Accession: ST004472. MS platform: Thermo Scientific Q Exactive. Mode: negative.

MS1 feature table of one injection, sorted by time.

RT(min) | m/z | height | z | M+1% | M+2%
1.04 | 148.906 | 6.6e4 | - | - | -
1.04 | 128.999 | 4.0e4 | - | - | -
1.06 | 197.020 | 4.2e4 | - | - | -
1.07 | 197.958 | 1.3e5 | - | - | -
1.07 | 183.004 | 1.1e5 | - | - | -
1.07 | 302.928 | 9.5e4 | 1 | 18 | -
1.07 | 276.978 | 6.7e4 | - | - | -
1.07 | 199.954 | 5.6e4 | 1 | 15 | -
1.07 | 152.035 | 5.5e4 | - | - | -
1.07 | 242.961 | 5.2e4 | - | - | -
1.07 | 356.915 | 4.1e4 | 1 | 34 | -
1.07 | 234.931 | 3.8e4 | - | - | -
1.08 | 258.975 | 1.2e5 | - | - | -
1.08 | 241.001 | 9.2e4 | - | - | -
1.08 | 229.009 | 9.1e4 | 1 | 8 | -
1.08 | 344.975 | 6.5e4 | 1 | 22 | -
1.08 | 301.931 | 5.3e4 | - | - | -
1.08 | 239.059 | 4.4e4 | - | - | -
1.13 | 379.909 | 4.1e4 | - | - | -
1.15 | 114.897 | 5.3e4 | - | - | -
1.19 | 114.897 | 7.0e4 | - | - | -
1.21 | 330.919 | 7.8e4 | - | - | -
1.26 | 312.908 | 9.3e4 | - | - | -
1.26 | 275.935 | 5.6e4 | - | - | -
1.27 | 329.152 | 1.0e5 | - | - | -
1.27 | 380.905 | 7.6e4 | 1 | 29 | -
1.35 | 205.867 | 2.5e5 | 1 | 4 | 21
1.39 | 203.869 | 2.8e5 | - | - | -
1.40 | 116.975 | 4.4e4 | - | - | -
1.41 | 356.171 | 1.1e5 | - | - | -
1.41 | 114.976 | 9.7e4 | - | - | -
1.44 | 114.975 | 8.2e4 | - | - | -
1.44 | 117.938 | 6.1e4 | - | - | -
1.45 | 215.837 | 1.6e5 | - | - | -
1.45 | 78.919 | 1.2e5 | - | - | -
1.45 | 118.004 | 7.1e4 | - | - | -
1.45 | 217.836 | 6.6e4 | - | - | -
1.45 | 90.010 | 6.3e4 | - | - | -
1.45 | 93.009 | 5.3e4 | - | - | -
1.45 | 136.015 | 5.2e4 | - | - | -
